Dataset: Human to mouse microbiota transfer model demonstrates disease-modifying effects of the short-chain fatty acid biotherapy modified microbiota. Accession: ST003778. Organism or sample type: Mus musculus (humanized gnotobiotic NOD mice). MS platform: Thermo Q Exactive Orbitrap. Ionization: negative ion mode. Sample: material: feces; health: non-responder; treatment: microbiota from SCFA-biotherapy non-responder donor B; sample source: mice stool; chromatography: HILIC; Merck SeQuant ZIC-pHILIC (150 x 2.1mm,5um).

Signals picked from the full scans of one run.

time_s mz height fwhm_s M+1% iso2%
459 315.072 1.7e6 8 - -
459 314.124 1.6e6 5 - -
459 145.050 1.6e6 14 - -
459 266.103 1.6e6 6 - -
459 245.139 1.5e6 10 - -
459 299.149 1.4e6 8 - -
459 411.238 1.4e6 6 - -
459 119.017 1.4e6 6 - -
459 315.107 1.4e6 6 - -
459 317.087 1.4e6 8 - -
459 155.035 1.4e6 11 - -
459 183.030 1.4e6 14 - -
459 338.089 1.4e6 9 - -
459 215.093 1.4e6 8 - -
459 449.108 1.4e6 7 - -
459 309.062 1.4e6 9 - -
459 410.145 1.4e6 9 - -
459 194.046 1.3e6 11 - -
459 276.087 1.3e6 8 - -
459 316.083 1.3e6 8 - -
459 221.083 1.2e6 7 - -
459 389.052 1.2e6 7 - -
460 161.045 3.0e6 9 - -
460 240.087 2.9e6 10 - -
460 256.083 2.9e6 9 - -
460 260.114 2.8e6 7 - -
460 204.033 2.8e6 10 - -
460 215.048 2.6e6 6 - -
460 225.040 2.5e6 9 - -
460 244.083 2.5e6 12 - -
460 349.201 2.5e6 7 - -
460 288.156 2.4e6 40 - -
460 301.056 2.3e6 9 - -
460 235.082 2.2e6 7 - -
460 547.276 2.1e6 7 - -
460 351.180 2.1e6 6 - -
460 301.093 2.0e6 9 - -
460 203.083 2.0e6 8 - -
460 366.119 2.0e6 8 - -
460 197.093 2.0e6 8 - -
460 541.171 2.0e6 9 - -
460 241.098 1.8e6 8 - -
460 272.136 1.8e6 7 - -
460 361.161 1.8e6 6 - -
460 365.135 1.8e6 9 - -
460 266.127 1.7e6 7 - -
460 213.087 1.7e6 9 - -
460 293.067 1.7e6 8 - -
460 298.093 1.5e6 6 - -
460 128.017 1.3e6 8 - -
460 265.071 1.2e6 9 - -
460 94.030 1.2e6 9 - -
460 230.103 1.2e6 10 - -
460 131.035 1.2e6 6 - -
460 213.077 3.0e6 9 - -
460 161.082 3.0e6 14 - -
460 247.119 2.2e6 9 - -
460 352.104 2.1e6 8 - -
460 275.078 2.0e6 27 - -
460 247.082 1.8e6 24 - -
460 175.061 1.6e6 10 - -
460 210.041 1.6e6 5 - -
460 221.012 1.5e6 10 - -
460 144.066 1.4e6 13 - -
460 467.194 1.3e6 4 - -
461 186.023 3.1e6 8 - -
461 179.002 2.9e6 10 - -
461 245.114 2.3e6 8 - -
461 303.073 2.3e6 11 - -
461 304.571 2.2e6 14 - -
461 242.066 1.5e6 44 - -
461 389.124 1.5e6 12 - -
461 249.007 1.1e6 5 - -
461 199.025 1.0e6 5 - -
462 212.056 2.9e6 28 - -
462 138.056 2.5e6 15 - -
462 277.071 2.4e6 15 - -
462 349.023 1.8e6 10 - -
462 241.217 1.3e6 44 - -
462 219.123 1.0e6 12 - -
462 230.066 9.3e5 14 - -
464 220.073 3.1e6 12 - -
464 579.134 1.2e6 20 - -
464 364.163 6.0e5 12 - -
465 549.237 2.4e6 9 30 -
465 147.065 1.1e6 29 - -
465 332.044 9.3e5 6 - -
465 134.061 8.1e5 9 - -
465 212.989 7.8e5 5 - -
465 509.217 6.6e5 7 - -
465 257.078 5.3e5 13 - -
465 289.566 4.5e5 14 - -
466 210.992 6.7e5 5 - -
466 166.014 4.6e5 6 - -
466 367.161 4.6e5 15 - -
467 171.030 2.5e6 13 - -
467 380.098 8.8e5 42 - -
467 218.067 5.3e5 14 - -
467 272.113 4.3e5 10 - -
467 351.090 3.8e5 6 - -
468 249.088 1.5e6 13 - -
468 387.129 6.2e5 13 - -
468 207.077 5.5e5 11 - -
468 229.082 5.4e5 18 - -
469 382.114 5.1e5 51 - -
469 203.093 4.4e5 12 - -
469 137.035 4.0e5 5 - -
469 237.088 3.5e5 8 - -
470 256.094 1.7e6 13 - -
470 363.145 1.1e6 13 - -
470 265.108 6.9e5 9 - -
470 363.120 4.8e5 12 - -
470 317.135 4.7e5 66 - -
470 350.124 4.6e5 24 - -
470 437.156 4.2e5 14 - -
470 292.130 3.8e5 6 - -
470 253.217 3.1e5 6 - -
470 459.129 8.2e5 12 - -
470 436.208 4.0e5 5 - -
470 395.136 3.9e5 8 - -
471 222.088 2.0e6 12 - -
471 491.125 1.4e6 14 - -
471 274.093 1.0e6 26 - -
471 189.055 8.1e5 15 - -
471 203.035 6.4e5 11 - -
471 252.107 5.4e5 18 - -
471 373.130 4.4e5 8 - -
472 321.028 4.5e5 11 - -
472 398.144 3.9e5 11 - -
472 320.114 3.5e5 5 - -
472 117.019 3.3e5 5 - -
472 247.028 2.7e5 9 - -
473 218.013 7.8e5 12 - -
473 286.129 6.4e5 28 - -
474 349.151 1.7e6 18 - -
474 184.044 4.7e5 13 - -
474 392.098 4.6e5 9 - -
474 370.114 3.9e5 8 - -
474 203.083 3.5e5 7 - -
474 381.138 3.4e5 13 - -
475 119.050 2.7e6 13 - -
475 129.056 1.5e6 15 - -
475 211.072 1.2e6 31 - -
475 293.176 9.7e5 138 - -
475 153.030 6.3e5 15 - -
475 164.072 5.5e5 21 - -
475 338.183 5.3e5 9 - -
475 229.035 4.2e5 7 - -
475 134.047 4.0e5 5 - -
475 194.046 3.5e5 30 - -
475 335.125 3.3e5 14 - -
475 348.108 3.0e5 18 - -
476 114.936 1.0e6 35 - -
476 165.074 4.8e5 10 - -
476 234.088 4.6e5 20 - -
476 116.934 4.6e5 92 - -
476 313.141 4.5e5 44 - -
476 109.041 4.0e5 7 - -
476 137.061 3.4e5 7 - -
476 357.082 3.2e5 15 - -
476 118.041 3.1e5 6 - -
477 253.108 1.1e6 14 - -
477 227.201 7.8e5 113 - -
477 271.071 6.7e5 7 - -
477 174.049 5.2e5 32 - -
477 169.098 4.2e5 22 - -
477 196.072 4.2e5 7 - -
477 281.139 4.0e5 14 - -
477 453.101 3.6e5 8 - -
477 269.097 3.4e5 6 - -
478 318.109 1.6e6 14 - -
478 219.079 1.1e6 42 - -
478 332.121 1.1e6 17 - -
478 333.120 9.3e5 9 - -
478 554.139 7.9e5 17 - -
478 227.076 5.2e5 20 - -
478 291.049 4.1e5 11 - -
478 202.595 3.9e5 10 - -
478 359.193 3.0e5 24 - -
478 409.160 3.0e5 7 - -
479 181.017 2.2e6 11 - -
479 163.040 1.7e6 12 - -
479 240.060 1.2e6 18 - -
479 267.146 1.2e6 24 - -
479 228.033 5.7e5 15 - -
479 201.023 5.1e5 7 - -
479 435.177 3.9e5 10 - -
479 137.024 3.9e5 24 - -
479 324.080 3.9e5 13 - -
479 150.056 3.3e5 19 - -
479 361.111 3.2e5 15 - -
480 262.086 8.5e5 15 - -
480 248.092 4.2e5 21 - -
480 191.036 3.9e5 14 - -
480 179.082 3.5e5 31 - -
480 128.071 3.0e5 5 - -
480 358.198 1.1e6 19 - -
480 238.035 6.9e5 9 - -
480 204.033 4.1e5 6 - -
480 116.050 3.0e5 10 - -
481 214.072 2.2e6 54 - -
481 266.089 6.2e5 13 - -
481 225.007 5.7e5 18 - -
481 199.072 5.4e5 43 - -
481 178.595 5.1e5 19 - -
481 361.130 5.1e5 24 - -
481 406.198 4.9e5 39 - -
481 325.140 4.6e5 26 - -
481 386.145 3.8e5 7 - -
481 281.113 3.7e5 7 - -
481 354.065 3.7e5 5 - -
481 237.088 3.1e5 6 - -
482 144.045 1.9e6 15 - -
482 190.070 1.3e6 17 - -
482 280.236 1.1e6 145 - -
482 333.028 9.4e5 22 - -
482 311.104 7.5e5 22 - -
482 194.082 4.8e5 26 - -
482 284.161 4.0e5 35 - -
482 739.496 3.8e5 44 - -
482 332.044 3.0e5 16 - -
483 188.093 1.8e6 34 - -
483 329.183 1.1e6 33 - -
483 373.113 4.9e5 29 - -
483 131.037 4.8e5 6 - -
483 436.124 4.0e5 22 - -
483 376.103 3.6e5 24 - -
483 174.097 3.3e5 7 - -
484 212.033 1.8e6 14 - -
484 318.167 1.7e6 38 - -
484 221.012 4.6e5 12 - -
484 254.050 4.1e5 8 - -
484 520.211 4.0e5 15 - -
484 172.040 3.1e5 10 - -
485 152.986 1.1e6 10 - -
485 263.023 4.0e5 11 - -
485 404.128 3.6e5 12 - -
485 323.124 3.5e5 10 - -
485 220.083 2.7e5 12 - -
486 190.079 1.5e6 7 - -
486 326.088 5.2e5 21 - -
486 253.217 4.1e5 61 - -
486 372.129 3.3e5 12 - -
486 272.113 3.0e5 12 - -
487 298.571 1.9e6 37 - -
487 123.902 1.5e6 149 - -
487 237.124 8.6e5 24 - -
487 216.060 7.7e5 26 - -
487 211.008 5.8e5 34 - -
487 193.098 4.9e5 14 - -
487 351.181 4.5e5 17 - -
487 272.126 3.9e5 8 - -
487 177.040 3.8e5 15 - -
487 333.008 2.9e5 14 - -
487 228.051 2.8e5 17 - -
488 245.012 7.2e5 14 - -
488 381.191 7.1e5 34 - -
488 363.572 5.3e5 11 - -
488 278.068 4.6e5 14 - -
488 275.092 3.9e5 10 - -
488 337.139 3.7e5 8 - -
488 135.045 3.6e5 20 - -
488 145.050 3.6e5 8 - -
488 116.072 3.3e5 9 - -
489 359.097 1.3e6 25 - -
489 201.088 8.6e5 49 - -
489 251.023 8.5e5 18 - -
489 205.035 4.9e5 17 - -
489 415.123 4.4e5 55 - -
489 117.019 3.6e5 17 - -
489 315.122 3.3e5 11 - -
489 302.034 3.3e5 10 - -
489 436.181 3.1e5 10 - -
489 257.114 2.8e5 5 - -
489 314.123 2.7e5 10 - -
489 175.025 2.5e6 13 - -
489 255.088 1.6e6 21 - -
489 403.125 1.6e6 28 - -
489 111.020 7.5e5 14 - -
489 258.063 5.3e5 14 - -
489 185.057 5.1e5 24 - -
489 321.145 4.0e5 20 - -
489 398.170 3.7e5 16 - -
489 437.156 3.6e5 5 - -
489 185.082 3.6e5 19 - -
489 118.981 3.5e5 5 - -
489 283.046 3.1e5 10 - -
489 281.113 3.1e5 12 - -
490 614.391 1.5e6 22 29 -
490 227.067 1.1e6 16 - -
490 237.099 7.7e5 19 - -
490 139.003 7.5e5 40 - -
490 254.114 5.1e5 31 - -
490 246.045 3.9e5 15 - -
490 728.150 3.9e5 14 - -
490 218.013 3.8e5 13 - -
490 168.030 3.7e5 28 - -
491 311.124 2.8e6 26 - -
491 301.092 1.8e6 26 - -
491 278.115 1.1e6 35 - -
491 439.171 9.2e5 49 - -
491 379.175 6.5e5 32 - -
491 353.134 4.0e5 19 - -
491 161.058 3.7e5 7 - -
491 292.130 3.6e5 9 - -
491 257.150 3.6e5 14 - -
491 239.103 3.3e5 27 - -
491 149.072 3.1e5 9 - -
492 265.092 1.9e6 25 - -
492 675.389 1.3e6 24 38 -
492 115.040 1.3e6 30 - -
492 169.062 9.0e5 12 - -
492 188.112 5.8e5 49 - -
492 232.047 5.1e5 15 - -
492 514.326 4.2e5 39 - -
492 223.072 3.8e5 55 - -
492 314.088 3.4e5 13 - -
492 180.030 2.7e5 6 - -
493 247.061 6.7e5 11 - -
493 197.065 3.9e5 14 - -
493 331.083 3.5e5 13 - -
493 304.104 2.9e5 15 - -
494 267.018 5.0e5 16 - -
494 140.035 3.8e5 5 - -
494 224.066 3.1e5 6 - -
494 296.077 3.0e5 17 - -
494 521.130 3.0e5 12 - -
494 271.130 2.8e5 37 - -
494 96.970 2.7e5 14 - -
495 202.072 1.7e6 66 - -
495 210.016 7.0e5 54 - -
495 405.201 5.1e5 18 70 -
495 152.071 4.7e5 18 - -
495 162.023 4.1e5 25 - -
495 239.092 3.1e5 9 - -
495 361.162 3.0e5 7 - -
495 176.075 2.6e5 5 - -
496 399.083 5.6e5 9 - -
496 312.127 4.1e5 20 - -
496 344.133 3.1e5 14 - -
497 333.134 3.0e6 17 - -
497 222.125 7.2e5 27 - -
497 260.959 6.7e5 13 - -
497 258.961 5.6e5 13 - -
497 292.129 4.5e5 11 - -
497 163.007 4.3e5 10 - -
497 317.114 3.0e5 6 - -
498 145.014 2.1e6 13 - -
498 217.091 6.5e5 30 - -
498 161.058 6.3e5 13 - -
498 371.061 5.2e5 24 - -
498 197.056 3.9e5 34 - -
498 127.003 3.7e5 11 - -
498 376.153 2.9e5 26 - -
499 205.017 4.8e5 9 - -
499 366.166 3.1e5 18 - -
499 290.124 3.0e5 6 - -
499 169.098 2.8e5 41 - -
499 160.061 1.0e6 35 - -
499 308.100 5.1e5 13 - -
499 158.118 3.3e5 13 - -
499 350.183 3.3e5 12 - -
500 141.019 2.0e6 14 - -
500 334.138 8.7e5 22 - -
500 480.217 4.5e5 24 - -
500 347.124 4.2e5 10 - -
500 186.041 4.1e5 21 - -
500 182.028 3.6e5 9 - -
500 136.040 3.0e5 11 - -
500 276.145 2.8e5 15 - -
501 126.067 4.1e5 11 - -
501 315.071 2.6e5 6 - -
502 357.118 2.3e6 17 21 17
502 226.018 7.6e5 14 - -
502 372.213 6.3e5 18 - -
502 276.110 6.1e5 25 - -
502 300.072 5.4e5 34 - -
502 229.082 5.0e5 27 - -
502 350.072 3.5e5 12 - -
502 161.067 3.4e5 5 - -
502 364.103 2.8e5 8 - -
503 579.134 1.4e6 20 23 -
503 125.900 1.0e6 147 - -
503 219.106 6.1e5 36 - -
503 327.108 5.0e5 15 - -
503 170.046 4.1e5 28 - -
503 238.108 3.4e5 11 - -
503 152.035 2.7e5 24 - -
504 289.064 1.7e6 20 36 -
504 503.250 6.7e5 27 - -
504 161.059 5.9e5 8 - -
504 161.034 4.8e5 13 - -
504 398.140 4.1e5 32 - -
504 539.155 3.4e5 5 - -
504 301.140 3.1e5 11 - -
505 315.167 1.1e6 60 - -
505 169.014 3.8e5 8 - -
505 361.112 2.8e5 5 - -
505 265.119 2.7e5 8 - -
506 316.103 4.8e5 86 - -
